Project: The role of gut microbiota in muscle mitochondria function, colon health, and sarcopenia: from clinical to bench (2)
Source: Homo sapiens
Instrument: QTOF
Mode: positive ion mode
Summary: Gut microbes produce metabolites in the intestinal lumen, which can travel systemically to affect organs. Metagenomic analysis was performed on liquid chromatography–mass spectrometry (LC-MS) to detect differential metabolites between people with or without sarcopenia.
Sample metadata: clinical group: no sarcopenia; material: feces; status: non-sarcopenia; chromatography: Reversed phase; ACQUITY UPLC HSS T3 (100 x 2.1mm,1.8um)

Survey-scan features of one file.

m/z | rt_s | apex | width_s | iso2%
259.145 | 357 | 6.6e2 | 3 | -
107.967 | 357 | 3.1e2 | 25 | -
283.190 | 357 | 5.3e2 | 65 | -
229.141 | 357 | 2.9e2 | 6 | -
241.179 | 358 | 4.8e2 | 34 | -
381.311 | 358 | 3.4e2 | 5 | -
467.259 | 358 | 3.3e2 | 3 | -
309.167 | 358 | 2.6e2 | 5 | -
305.172 | 359 | 1.1e3 | 20 | -
325.199 | 359 | 7.7e2 | 4 | -
311.222 | 360 | 2.9e2 | 5 | -
318.227 | 360 | 5.7e2 | 46 | -
300.217 | 360 | 4.7e2 | 53 | -
130.159 | 360 | 3.5e2 | 18 | -
348.201 | 361 | 4.1e2 | 2 | -
261.101 | 361 | 2.5e2 | 10 | -
298.274 | 361 | 1.0e3 | 6 | -
385.256 | 361 | 7.6e2 | 3 | -
353.157 | 361 | 3.9e2 | 2 | -
547.358 | 362 | 2.6e2 | 6 | -
253.180 | 362 | 3.6e2 | 22 | -
397.227 | 363 | 6.3e2 | 2 | -
363.190 | 363 | 1.0e3 | 3 | -
275.176 | 363 | 8.4e2 | 3 | -
295.152 | 364 | 2.5e2 | 3 | -
187.064 | 364 | 2.5e2 | 6 | -
395.279 | 365 | 3.5e2 | 3 | -
213.149 | 366 | 3.1e2 | 4 | -
335.258 | 366 | 7.1e2 | 4 | -
317.247 | 366 | 6.1e2 | 4 | -
300.199 | 366 | 4.6e2 | 2 | -
235.170 | 367 | 1.3e3 | 5 | -
427.266 | 367 | 1.2e3 | 6 | -
247.171 | 367 | 5.7e2 | 3 | -
385.342 | 367 | 4.8e2 | 4 | -
295.189 | 367 | 4.9e2 | 4 | -
325.162 | 368 | 1.1e3 | 3 | -
225.148 | 368 | 8.5e2 | 4 | -
263.162 | 368 | 5.1e2 | 38 | -
311.221 | 368 | 3.9e2 | 8 | -
